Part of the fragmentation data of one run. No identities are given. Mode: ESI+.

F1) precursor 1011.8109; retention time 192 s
[667.5189,921]; [685.5299,40]; [727.5405,142]; [1011.8113,999]

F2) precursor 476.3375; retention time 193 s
[137.0956,316]; [177.1267,174]; [193.1572,66]; [367.2237,63]; [385.2294,64]; [413.3042,397]; [423.2891,208]; [441.2984,999];
[459.3132,185]; [476.3362,245]

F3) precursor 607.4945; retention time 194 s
[184.0687,50]; [323.2254,975]; [341.2352,327]; [435.2575,180]; [478.3395,58]; [479.3263,45]; [572.4043,44]; [607.4940,999]

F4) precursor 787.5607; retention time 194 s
[309.2054,101]; [327.2201,55]; [383.2460,64]; [401.2565,33]; [443.2651,599]; [635.5001,42]; [653.4938,46]; [667.5121,241];
[727.5416,350]; [787.5508,999]

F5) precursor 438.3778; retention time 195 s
[89.0617,145]; [133.0872,225]; [169.0225,153]; [177.1159,125]; [239.1496,994]; [397.2934,238]; [415.3055,111]; [421.2814,105];
[421.3525,539]; [438.3757,999]

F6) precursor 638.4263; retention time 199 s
[59.0622,118]; [184.0733,57]; [526.1891,64]; [581.2817,51]; [582.2388,82]; [582.2894,41]; [585.4592,83]; [621.3209,122];
[621.4235,43]; [638.4293,999]

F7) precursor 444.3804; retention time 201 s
[59.0624,547]; [233.1512,96]; [310.2070,77]; [310.2225,95]; [324.2213,81]; [342.2369,100]; [384.2497,185]; [409.3975,73];
[427.3032,111]; [444.3797,999]

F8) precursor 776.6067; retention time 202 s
[149.0249,246]; [184.0730,278]; [210.1482,147]; [219.1772,99]; [279.1627,98]; [391.2834,999]; [703.3848,217]; [716.4407,82];
[758.5359,108]; [759.4674,88]

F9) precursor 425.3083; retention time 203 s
[215.0276,41]; [239.1559,44]; [240.1519,66]; [285.1812,95]; [313.1745,125]; [341.2468,225]; [351.2426,53]; [369.2383,156];
[408.3372,135]; [425.3080,999]

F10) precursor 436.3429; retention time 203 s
[88.1113,80]; [149.0229,567]; [167.0338,61]; [184.0714,209]; [279.1591,119]; [391.2903,423]; [401.2509,76]; [419.3179,78];
[419.3590,117]; [436.3456,999]

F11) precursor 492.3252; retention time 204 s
[102.1278,999]; [251.0459,80]; [307.1063,267]; [363.1744,668]; [397.2734,90]; [419.2328,443]; [475.1994,131]; [475.2952,895];
[492.3313,505]

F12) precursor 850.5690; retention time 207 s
[184.0744,76]; [686.3506,63]; [777.4731,84]; [791.4166,47]; [814.5828,75]; [815.5334,564]; [832.5612,47]; [832.6011,71];
[833.5220,66]; [850.5756,999]

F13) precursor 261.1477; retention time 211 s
[98.9753,999]; [99.9792,190]; [140.0009,205]; [141.0084,193]; [158.9945,218]; [159.0370,257]; [160.0031,154]; [160.0353,77];
[177.0070,108]; [201.0627,260]

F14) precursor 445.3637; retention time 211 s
[59.0600,68]; [177.0902,118]; [184.0701,69]; [341.0172,117]; [351.1887,238]; [399.3741,101]; [403.3567,127]; [410.3626,77];
[427.3655,79]; [445.3653,999]

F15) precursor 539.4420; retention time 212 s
[59.0618,389]; [184.0727,193]; [283.2077,56]; [453.2666,142]; [479.2489,220]; [479.3261,110]; [521.3854,153]; [521.4177,153];
[522.3290,210]; [539.4449,999]

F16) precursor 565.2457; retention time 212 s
[173.0771,73]; [184.0731,113]; [223.0458,93]; [223.0536,104]; [279.1147,127]; [453.1237,177]; [509.1650,94]; [509.1888,443];
[530.4024,240]; [565.2508,999]

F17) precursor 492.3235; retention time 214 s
[102.1284,999]; [251.0451,137]; [269.1601,55]; [307.1092,277]; [363.1747,468]; [419.2335,241]; [475.2936,667]; [492.3256,392]

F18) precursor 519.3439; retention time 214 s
[129.1008,47]; [214.9563,12]; [266.9141,14]; [397.2580,33]; [413.2769,25]; [458.9867,36]; [459.2997,143]; [519.3467,999]

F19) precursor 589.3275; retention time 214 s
[59.0628,204]; [184.0757,12]; [383.3420,45]; [384.3267,42]; [440.2832,26]; [530.3460,14]; [589.3287,999]

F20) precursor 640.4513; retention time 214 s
[250.1782,109]; [383.3323,197]; [384.3423,131]; [429.3868,35]; [447.3781,471]; [447.3994,47]; [448.4394,35]; [520.1524,38];
[567.2438,40]; [640.4450,999]

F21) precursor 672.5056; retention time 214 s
[171.1023,154]; [227.1279,266]; [367.3474,188]; [381.2357,153]; [399.2335,999]; [459.2815,126]; [467.3682,457]; [637.4650,856];
[637.4861,149]; [654.4470,201]

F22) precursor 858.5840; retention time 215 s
[184.0733,116]; [662.4417,11]; [740.4822,24]; [822.5618,70]; [840.5717,256]; [858.5836,999]

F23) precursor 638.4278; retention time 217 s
[184.0757,124]; [383.3169,36]; [565.2382,97]; [582.2407,39]; [582.2560,45]; [603.4628,85]; [620.4001,46]; [620.4197,97];
[621.4207,37]; [638.4222,999]

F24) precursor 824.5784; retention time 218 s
[184.0725,100]; [383.3375,11]; [658.4261,17]; [771.5555,12]; [788.5076,11]; [788.5554,131]; [789.5133,14]; [789.5386,11];
[806.5677,265]; [824.5724,999]

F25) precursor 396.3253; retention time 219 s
[71.0880,60]; [101.0606,106]; [113.1338,57]; [149.0237,675]; [261.1477,109]; [289.2511,48]; [379.2119,390]; [379.2986,28];
[379.3219,37]; [396.3264,999]

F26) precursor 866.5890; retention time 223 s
[184.0726,137]; [830.5663,337]; [848.5771,495]; [849.5586,24]; [866.5813,999]

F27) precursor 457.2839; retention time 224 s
[173.0396,95]; [289.0957,106]; [323.2242,809]; [341.2353,214]; [345.1614,171]; [397.2576,123]; [397.2916,403]; [401.2243,432];
[415.3065,150]; [457.2836,999]

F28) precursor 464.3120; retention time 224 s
[181.0241,73]; [423.3236,838]; [441.3286,89]; [446.3633,65]; [447.2871,999]; [447.3527,69]; [464.3156,291]

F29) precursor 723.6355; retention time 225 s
[337.2659,54]; [365.3246,999]; [369.3430,92]; [670.4880,40]; [688.4888,51]; [723.6313,276]

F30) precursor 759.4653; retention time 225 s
[217.1554,90]; [219.1740,377]; [306.1057,62]; [401.1958,93]; [401.3394,68]; [468.2183,75]; [524.2770,376]; [630.3048,62];
[686.3722,94]; [759.4691,999]

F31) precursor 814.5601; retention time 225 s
[184.0735,170]; [413.2676,30]; [644.4248,30]; [778.5355,128]; [796.5452,504]; [814.5572,999]

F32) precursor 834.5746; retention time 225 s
[576.2699,90]; [632.3319,102]; [660.3948,65]; [688.3950,78]; [761.4824,156]; [772.5241,41]; [817.5465,999]; [834.5731,322]

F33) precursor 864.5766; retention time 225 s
[184.0718,103]; [394.2015,10]; [457.2859,26]; [612.3701,18]; [805.5166,43]; [828.5445,87]; [846.5568,200]; [846.5884,51];
[847.5493,111]; [864.5762,999]

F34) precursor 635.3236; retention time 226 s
[228.1912,79]; [283.1051,161]; [369.3411,74]; [369.3566,211]; [370.3482,239]; [478.3179,115]; [523.2050,120]; [579.2476,135];
[579.2687,113]; [635.3220,999]

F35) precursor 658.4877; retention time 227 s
[177.0898,203]; [367.3366,18]; [369.3508,108]; [437.3210,20]; [459.2559,41]; [479.3371,19]; [538.4062,13]; [641.4030,24];
[641.4753,15]; [658.4896,999]

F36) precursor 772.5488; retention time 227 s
[184.0729,224]; [413.2634,42]; [754.5346,999]; [772.5439,772]

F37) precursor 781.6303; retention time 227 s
[184.0717,44]; [381.2960,999]; [423.3356,43]; [721.4104,51]; [781.6312,297]

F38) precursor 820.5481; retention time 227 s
[184.0731,176]; [401.3283,23]; [402.3449,46]; [403.3512,29]; [430.2428,64]; [761.4854,32]; [802.5366,563]; [820.5493,999]

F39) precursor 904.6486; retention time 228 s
[184.0742,92]; [514.4083,39]; [721.4813,33]; [721.4981,68]; [828.5715,120]; [845.4991,196]; [869.5757,71]; [872.5519,66];
[886.5544,149]; [904.6423,999]

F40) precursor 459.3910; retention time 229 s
[59.0628,640]; [69.0426,95]; [69.0502,63]; [109.1176,79]; [133.1101,175]; [184.0759,154]; [338.9677,70]; [401.3466,228];
[459.3885,999]

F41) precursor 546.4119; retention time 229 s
[147.1154,46]; [161.1347,68]; [243.2161,46]; [369.3545,999]; [383.3364,211]; [427.2952,48]; [487.2740,137]; [529.3683,63]

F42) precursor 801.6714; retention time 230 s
[184.0724,327]; [326.2756,90]; [391.2819,129]; [393.2949,105]; [401.1877,89]; [401.3403,994]; [632.4244,100]; [765.5662,453];
[783.5759,999]; [801.6599,155]

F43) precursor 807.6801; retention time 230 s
[184.0722,49]; [185.0759,51]; [384.3426,44]; [407.3462,106]; [425.3548,141]; [425.3820,42]; [754.5280,144]; [789.5529,89];
[789.5840,56]; [807.6869,999]

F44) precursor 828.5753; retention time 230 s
[184.0730,723]; [660.4129,83]; [778.5356,167]; [792.5541,475]; [792.6016,110]; [796.5175,46]; [796.5463,279]; [810.5235,162];
[810.5619,999]

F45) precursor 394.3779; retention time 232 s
[59.0628,999]; [89.0608,91]; [149.0228,352]; [150.0269,220]; [151.0294,309]; [152.0366,93]; [195.1247,281]; [377.2740,122];
[377.3262,274]; [394.3830,292]

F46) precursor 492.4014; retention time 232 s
[102.1279,999]; [251.0492,146]; [307.1080,127]; [363.1708,457]; [419.2144,47]; [419.2300,274]; [475.2944,488]; [492.3993,424]

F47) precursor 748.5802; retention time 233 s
[341.0926,46]; [358.3095,118]; [358.3678,52]; [369.3486,64]; [413.2665,999]; [731.4729,43]; [748.5749,129]

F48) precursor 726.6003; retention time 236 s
[149.0224,307]; [167.0335,152]; [279.1614,104]; [335.2180,73]; [369.3520,101]; [391.2852,999]; [398.3008,75]; [708.4995,74];
[709.4608,85]; [726.6033,110]

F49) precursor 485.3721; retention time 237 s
[59.0629,297]; [172.9802,25]; [216.9650,56]; [383.3304,342]; [411.0941,19]; [467.3624,21]; [485.3745,999]

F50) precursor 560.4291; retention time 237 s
[161.1334,44]; [369.3509,999]; [383.3337,41]; [441.3198,65]; [560.4260,201]

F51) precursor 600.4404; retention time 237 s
[369.3503,999]; [583.4344,290]

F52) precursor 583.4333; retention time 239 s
[119.0786,45]; [161.1367,156]; [203.1817,117]; [219.1764,151]; [287.2763,69]; [367.3477,157]; [369.3483,999]; [383.3350,120];
[523.3849,327]; [566.3037,49]

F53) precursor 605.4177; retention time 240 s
[175.1485,11]; [237.0718,42]; [288.2723,15]; [369.3494,143]; [370.3549,282]; [588.4290,36]; [605.4168,999]

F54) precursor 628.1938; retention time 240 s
[223.0647,212]; [266.9993,138]; [281.0519,140]; [341.0187,134]; [355.0710,791]; [369.3510,135]; [371.1002,999]; [429.0890,156];
[445.1184,267]; [628.1939,601]

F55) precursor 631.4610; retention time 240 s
[356.0721,591]; [357.0710,847]; [358.0714,999]; [369.3520,566]; [370.3528,768]; [372.1067,675]; [373.1039,533]; [374.1060,564];
[383.3386,465]; [448.1157,413]

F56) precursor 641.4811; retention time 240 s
[59.0660,400]; [251.1776,366]; [257.1899,185]; [293.2297,198]; [369.3479,999]; [370.3540,778]; [383.3316,226]; [480.3814,253];
[581.2665,139]; [581.4289,418]

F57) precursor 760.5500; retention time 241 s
[184.0724,235]; [742.5375,999]; [760.5464,885]

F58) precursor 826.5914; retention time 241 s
[184.0733,338]; [391.2831,78]; [436.3444,99]; [658.4460,64]; [766.4147,43]; [790.5687,354]; [808.5825,999]

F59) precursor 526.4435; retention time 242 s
[59.0622,384]; [88.1128,999]; [133.0837,176]; [177.1124,237]; [184.0760,259]; [313.2706,180]; [327.2017,928]; [383.3322,224];
[491.4461,339]; [509.4082,230]

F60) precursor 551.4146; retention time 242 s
[151.0918,119]; [169.0981,193]; [184.0739,36]; [367.3342,67]; [383.3206,69]; [383.3413,17]; [533.3802,81]; [551.4218,999]

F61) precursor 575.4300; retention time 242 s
[161.1312,49]; [368.1678,51]; [368.3381,64]; [369.3512,999]

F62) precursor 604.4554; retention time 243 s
[175.1478,52]; [367.3234,71]; [369.3506,999]; [370.3484,51]; [371.3584,81]; [383.3296,155]; [383.3697,67]; [587.4301,93];
[587.4420,51]; [604.4556,245]

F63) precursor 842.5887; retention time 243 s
[184.0730,194]; [674.4393,50]; [806.5672,406]; [824.5779,745]; [842.5865,999]

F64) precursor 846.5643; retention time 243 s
[184.0731,176]; [828.5518,817]; [846.5635,999]

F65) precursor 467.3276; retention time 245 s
[175.0170,269]; [231.0802,194]; [355.2011,486]; [391.2966,76]; [404.3820,103]; [411.2699,999]; [411.2989,155]; [426.3634,158];
[467.3342,138]

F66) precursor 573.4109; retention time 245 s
[161.1299,42]; [162.1339,50]; [367.3473,40]; [369.3528,445]; [370.3542,999]; [384.3361,81]; [556.4147,69]

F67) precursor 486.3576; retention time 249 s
[175.0153,106]; [231.0786,68]; [232.0864,95]; [233.0818,83]; [356.2078,219]; [357.2092,313]; [412.2715,349]; [413.2723,999];
[469.3327,88]; [486.3620,267]

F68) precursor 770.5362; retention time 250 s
[184.0729,150]; [369.3543,31]; [383.3301,17]; [710.3967,15]; [717.5168,16]; [735.5449,16]; [752.5216,376]; [753.5464,17];
[770.5296,999]

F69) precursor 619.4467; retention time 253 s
[367.3418,56]; [368.3406,55]; [369.3487,42]; [370.3563,119]; [371.3588,50]; [383.3331,72]; [392.2859,53]; [499.3123,87];
[517.3131,37]; [619.4530,999]

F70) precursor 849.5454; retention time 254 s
[184.0727,210]; [219.1746,95]; [514.2158,65]; [608.2585,520]; [664.3212,236]; [666.5245,62]; [702.3658,61]; [720.3906,86];
[790.5212,86]; [831.5677,999]

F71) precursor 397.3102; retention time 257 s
[149.0220,165]; [150.0292,173]; [155.0332,135]; [245.1556,156]; [256.9644,117]; [339.2754,144]; [341.2454,162]; [379.2930,200];
[380.2250,95]; [397.3045,999]

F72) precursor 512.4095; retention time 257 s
[88.1133,296]; [245.1521,131]; [327.1986,184]; [341.2468,175]; [351.2557,150]; [369.2306,108]; [369.2558,222]; [425.3022,843];
[439.1929,91]; [512.4106,999]

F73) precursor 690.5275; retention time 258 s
[283.2061,88]; [337.2736,357]; [339.2903,306]; [369.3551,204]; [475.3397,102]; [487.3400,297]; [505.3449,154]; [555.4034,199];
[637.4822,999]; [655.4876,371]

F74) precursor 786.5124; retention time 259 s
[184.0729,323]; [367.3375,155]; [379.2114,91]; [383.3285,248]; [385.3399,72]; [396.2312,70]; [733.5425,86]; [768.5051,60];
[768.5513,999]; [769.5594,69]

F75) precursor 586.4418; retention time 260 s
[287.2719,111]; [365.3142,125]; [367.3381,999]; [369.3547,986]; [383.3298,356]; [384.3319,347]; [385.3333,250]; [385.3456,133];
[569.4046,234]; [569.4390,224]

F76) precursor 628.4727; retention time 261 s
[177.0906,202]; [355.0696,89]; [367.3340,80]; [369.3539,239]; [371.0994,91]; [383.3325,79]; [467.3750,52]; [569.3624,170];
[611.4337,209]; [628.4736,999]

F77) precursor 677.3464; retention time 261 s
[59.0624,108]; [149.0253,33]; [369.3500,51]; [617.1706,263]; [617.2622,133]; [677.3431,999]

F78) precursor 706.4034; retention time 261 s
[337.2668,460]; [359.0632,534]; [367.3367,793]; [369.3553,709]; [370.3560,723]; [407.2383,379]; [653.4806,583]; [671.5032,440];
[689.4915,904]; [706.4109,999]

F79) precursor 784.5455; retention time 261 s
[184.0734,413]; [367.3340,144]; [369.3480,138]; [383.3306,201]; [731.5085,74]; [731.5444,85]; [749.5254,74]; [766.5372,999];
[766.5632,337]; [767.5319,77]

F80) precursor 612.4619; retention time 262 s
[170.0801,43]; [230.1367,51]; [369.3576,71]; [383.3292,511]; [483.1798,55]; [534.3824,129]; [539.2498,55]; [577.4546,98];
[595.3167,430]; [612.4614,999]

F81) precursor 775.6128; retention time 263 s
[184.0733,213]; [757.5560,999]

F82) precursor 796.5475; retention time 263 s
[184.0727,48]; [613.4811,126]; [737.4714,201]; [778.5397,132]; [796.5458,999]

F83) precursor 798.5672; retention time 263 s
[149.0234,66]; [184.0732,211]; [391.2845,396]; [780.5534,999]; [798.5608,719]

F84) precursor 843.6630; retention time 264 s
[184.0736,432]; [185.0780,59]; [675.4424,85]; [807.5732,258]; [825.5804,999]

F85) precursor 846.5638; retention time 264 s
[184.0744,101]; [663.4916,24]; [787.4962,45]; [828.5535,443]; [846.5613,999]

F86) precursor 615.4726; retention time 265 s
[59.0637,125]; [368.3343,33]; [369.3431,126]; [370.3441,33]; [370.3564,49]; [383.3302,191]; [580.4581,69]; [597.4531,104];
[598.3849,125]; [615.4719,999]

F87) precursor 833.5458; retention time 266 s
[184.0733,151]; [219.1757,47]; [704.3971,53]; [757.5599,237]; [775.5616,169]; [783.5735,135]; [801.5795,109]; [815.5403,67];
[815.5762,104]; [833.5544,999]

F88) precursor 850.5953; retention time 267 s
[184.0731,156]; [832.5777,978]; [850.5903,999]

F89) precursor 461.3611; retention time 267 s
[149.0590,125]; [177.0545,295]; [179.0710,138]; [217.1214,43]; [219.1035,66]; [233.1162,67]; [425.3396,159]; [443.3513,999];
[461.3598,830]

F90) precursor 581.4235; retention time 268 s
[369.3490,53]; [383.3326,939]; [384.3696,166]; [563.4174,74]; [581.4268,999]

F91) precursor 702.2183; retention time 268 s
[281.0497,147]; [341.0184,303]; [355.0693,570]; [369.3514,205]; [371.1032,530]; [429.0913,419]; [445.1178,465]; [667.1714,221];
[667.4451,178]; [702.2123,999]

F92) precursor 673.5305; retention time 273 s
[124.9996,18]; [184.0719,356]; [338.3455,17]; [369.3496,40]; [370.3628,30]; [632.9422,18]; [655.4552,18]; [655.4998,37];
[671.3606,28]; [673.5222,999]

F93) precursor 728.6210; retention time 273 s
[149.0231,323]; [167.0340,115]; [261.1481,54]; [279.1600,109]; [391.2844,999]

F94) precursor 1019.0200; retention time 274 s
[344.3497,999]; [681.6827,810]; [1019.0180,166]

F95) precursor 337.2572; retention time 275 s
[59.0647,100]; [95.0828,18]; [110.1080,78]; [207.1667,107]; [216.9489,109]; [279.0965,225]; [337.2566,999]

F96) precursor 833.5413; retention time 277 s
[217.1593,56]; [219.1743,141]; [524.2732,44]; [562.3259,53]; [592.2650,162]; [648.3262,100]; [704.3928,87]; [742.4434,73];
[798.5027,79]; [833.5429,999]

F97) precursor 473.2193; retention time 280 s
[147.0210,100]; [305.0333,43]; [305.1307,46]; [361.0969,111]; [361.1913,138]; [417.1599,999]; [417.2551,71]; [473.2214,526]

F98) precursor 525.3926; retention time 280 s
[184.0741,86]; [185.0788,59]; [383.3324,999]; [507.3683,115]

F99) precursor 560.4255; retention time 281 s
[88.1139,260]; [367.3367,714]; [369.3467,76]; [383.3304,124]; [384.3351,156]; [385.3380,300]; [441.3129,86]; [525.3930,70];
[543.3984,90]; [560.4221,999]

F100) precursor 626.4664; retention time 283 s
[369.3512,119]; [433.4042,999]; [457.4016,45]; [573.4145,131]; [609.4357,95]; [626.4636,340]

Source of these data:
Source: Rattus norvegicus
Run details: treatment: ad libitum feeding; time: 52 weeks of diet; feeding state: Fast; material: plasma; genotype: low capacity runner; method: reversed phase LC-QTOF
Study: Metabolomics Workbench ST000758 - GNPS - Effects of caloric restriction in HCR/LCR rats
